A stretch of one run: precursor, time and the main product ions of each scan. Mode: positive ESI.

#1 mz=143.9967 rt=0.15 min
- 122.019 53
- 121.966 9
- 120.981 5
- 120.023 35
- 102.970 17
- 97.008 12
- 84.960 100

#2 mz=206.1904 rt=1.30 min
- 206.190 100
- 167.853 5
- 164.751 4
- 152.448 4
- 139.597 4
- 81.565 4
- 67.680 4
- 63.557 3

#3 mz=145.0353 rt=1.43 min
- 122.019 100
- 121.966 10
- 97.008 8
- 84.960 15

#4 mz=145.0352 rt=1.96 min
- 122.019 100
- 121.966 15
- 97.007 9
- 84.960 12

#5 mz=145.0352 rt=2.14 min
- 122.019 100
- 121.966 14
- 97.008 7
- 84.960 11

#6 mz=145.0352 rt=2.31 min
- 122.019 100
- 121.966 15
- 97.008 8
- 84.960 11

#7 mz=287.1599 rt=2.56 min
- 287.158 55
- 269.151 11
- 251.138 12
- 185.117 6
- 99.056 6
- 85.040 100

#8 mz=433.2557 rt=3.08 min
- 433.257 100
- 415.246 27
- 162.171 4
- 86.097 6

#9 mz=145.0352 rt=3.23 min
- 122.019 100
- 121.966 26
- 97.008 7
- 84.960 7
- 62.929 5

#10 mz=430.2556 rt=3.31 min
- 390.233 13
- 389.230 100
- 371.219 14

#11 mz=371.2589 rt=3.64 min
- 353.247 100
- 335.237 11
- 229.158 10
- 225.163 11
- 211.148 10
- 159.118 13
- 157.101 10
- 147.838 9
- 131.086 9
- 95.085 12

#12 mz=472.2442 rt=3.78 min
- 347.161 23
- 303.169 19
- 180.102 100

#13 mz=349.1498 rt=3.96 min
- 349.150 100
- 309.106 6
- 281.223 4
- 257.063 36
- 226.082 40
- 225.073 24
- 224.066 57
- 67.937 4
- 66.049 4
- 62.982 5

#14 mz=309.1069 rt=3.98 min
- 309.107 100
- 159.039 22
- 146.084 2
- 104.133 2

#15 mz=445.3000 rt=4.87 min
- 445.304 100
- 375.239 5
- 345.310 4
- 315.163 6
- 244.901 5
- 202.084 5
- 115.140 4
- 92.053 6
- 79.957 4
- 75.027 18

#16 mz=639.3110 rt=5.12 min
- 347.136 15
- 337.149 24
- 336.140 8
- 335.134 64
- 315.169 6
- 313.153 16
- 225.070 5
- 224.066 100
- 212.066 25

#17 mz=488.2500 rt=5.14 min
- 448.222 10
- 447.220 100
- 430.211 9
- 429.207 58
- 411.197 52
- 314.965 7
- 235.863 7

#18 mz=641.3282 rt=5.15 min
- 349.150 9
- 337.149 65
- 315.166 21
- 225.070 9
- 224.066 100
- 212.066 38

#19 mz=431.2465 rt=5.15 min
- 431.244 100
- 413.307 19
- 249.053 12
- 214.169 17
- 183.169 11
- 161.133 15
- 159.117 16
- 133.101 17

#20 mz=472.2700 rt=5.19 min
- 467.266 27
- 453.498 8
- 449.256 100
- 431.246 85
- 413.237 36
- 395.228 12
- 303.233 7
- 148.875 6
- 80.948 39
- 75.932 6

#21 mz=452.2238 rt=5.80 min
- 429.209 100
- 411.200 73
- 335.146 15
- 94.993 6
- 51.921 5

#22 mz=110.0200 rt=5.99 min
- 96.009 9
- 87.004 100
- 77.999 11
- 67.054 6

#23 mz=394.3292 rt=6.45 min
- 394.329 100
- 353.178 19
- 313.098 5
- 243.865 5
- 53.071 4

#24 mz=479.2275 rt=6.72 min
- 479.226 11
- 421.268 12
- 415.251 10
- 303.728 5
- 217.749 6
- 133.848 5
- 133.064 6
- 86.056 5
- 80.948 100
- 61.999 5

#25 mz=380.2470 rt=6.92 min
- 358.237 6
- 357.231 36
- 339.221 100
- 321.211 48
- 123.044 12
- 68.028 5

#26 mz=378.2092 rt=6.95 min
- 355.194 43
- 351.160 4
- 346.867 5
- 338.186 5
- 337.182 100
- 335.167 39
- 319.886 4
- 261.318 5
- 245.097 5

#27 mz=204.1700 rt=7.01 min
- 154.990 7
- 131.974 41
- 113.964 100
- 112.967 5
- 72.937 6

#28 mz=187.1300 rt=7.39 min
- 122.964 88
- 88.022 100
- 83.086 20
- 70.091 12
- 59.074 13

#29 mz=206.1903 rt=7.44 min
- 206.190 74
- 184.002 4
- 165.991 6
- 162.129 5
- 133.975 23
- 132.976 5
- 115.964 100
- 114.966 6
- 113.964 29
- 80.948 6

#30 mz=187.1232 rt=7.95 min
- 187.123 100
- 145.981 7
- 122.965 38
- 88.022 36
- 86.875 4
- 83.085 8

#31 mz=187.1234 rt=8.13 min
- 187.122 100
- 145.980 8
- 122.964 32
- 88.022 31
- 87.967 3

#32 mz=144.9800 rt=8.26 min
- 144.982 4
- 121.966 100
- 103.956 15
- 62.929 20

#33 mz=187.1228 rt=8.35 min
- 187.123 100
- 154.843 3
- 145.980 3
- 123.965 4
- 122.965 18
- 88.022 17
- 64.893 2

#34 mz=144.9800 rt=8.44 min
- 144.982 4
- 121.966 100
- 103.955 14
- 62.929 20

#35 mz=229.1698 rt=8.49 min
- 229.170 100
- 148.087 5

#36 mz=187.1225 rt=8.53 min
- 187.123 100
- 145.981 2
- 123.964 8
- 122.964 20
- 88.022 20

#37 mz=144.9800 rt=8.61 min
- 121.966 100
- 103.956 13
- 62.929 21

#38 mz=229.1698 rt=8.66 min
- 229.169 100
- 148.086 5

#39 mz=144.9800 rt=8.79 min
- 121.966 100
- 103.956 14
- 62.929 21

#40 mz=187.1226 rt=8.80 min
- 187.123 100
- 122.964 12
- 95.898 2
- 88.022 18
- 83.085 3

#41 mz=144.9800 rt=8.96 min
- 144.982 4
- 121.966 100
- 103.956 14
- 62.929 21

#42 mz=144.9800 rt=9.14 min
- 144.982 4
- 121.966 100
- 103.956 14
- 62.929 21

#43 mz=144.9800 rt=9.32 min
- 144.982 4
- 121.966 100
- 103.956 14
- 62.929 21

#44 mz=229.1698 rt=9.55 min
- 229.170 100
- 162.936 4

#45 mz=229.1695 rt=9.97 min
- 229.170 100
- 156.146 5
- 115.124 5
- 87.087 5
- 74.906 5

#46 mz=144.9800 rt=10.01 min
- 144.982 4
- 121.966 100
- 103.955 12
- 62.929 21

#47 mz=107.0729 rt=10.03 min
- 107.073 100
- 92.050 9
- 76.936 6
- 62.979 6

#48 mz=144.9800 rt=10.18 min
- 121.966 100
- 103.956 15
- 62.929 19

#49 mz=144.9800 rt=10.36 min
- 121.966 100
- 103.956 16
- 62.929 16

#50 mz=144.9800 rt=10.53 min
- 121.966 100
- 103.955 13
- 62.929 18

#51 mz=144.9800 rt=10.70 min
- 144.982 4
- 121.966 100
- 103.956 12
- 62.929 19

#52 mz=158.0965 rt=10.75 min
- 158.097 100
- 135.870 4
- 117.959 4
- 102.091 4
- 100.091 4
- 90.977 37

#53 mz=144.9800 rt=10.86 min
- 144.982 6
- 121.966 100
- 103.956 10
- 62.929 20

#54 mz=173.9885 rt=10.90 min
- 129.842 100

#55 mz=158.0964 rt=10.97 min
- 158.096 100
- 117.960 4
- 103.901 3
- 102.091 13
- 90.977 46
- 62.891 3
- 59.974 3

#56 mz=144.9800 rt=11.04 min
- 144.982 4
- 121.966 100
- 103.955 13
- 62.929 21

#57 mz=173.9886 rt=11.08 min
- 170.968 100
- 132.081 93
- 87.977 99

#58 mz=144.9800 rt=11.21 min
- 144.982 5
- 121.966 100
- 103.956 13
- 62.929 20

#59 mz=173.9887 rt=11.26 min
- 154.999 100
- 154.041 88
- 60.984 73
- 50.905 75

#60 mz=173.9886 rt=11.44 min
- 64.992 100

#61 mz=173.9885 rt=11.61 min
- 132.081 100

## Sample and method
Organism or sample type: Rattus
MS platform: Q Exactive
Preparation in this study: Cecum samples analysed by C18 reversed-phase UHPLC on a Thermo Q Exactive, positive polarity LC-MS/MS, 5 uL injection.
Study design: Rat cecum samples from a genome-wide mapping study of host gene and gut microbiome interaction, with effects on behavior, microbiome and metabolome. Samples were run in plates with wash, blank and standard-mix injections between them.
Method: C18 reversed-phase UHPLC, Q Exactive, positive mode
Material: cecum
Study: SEED - Rat Cecum
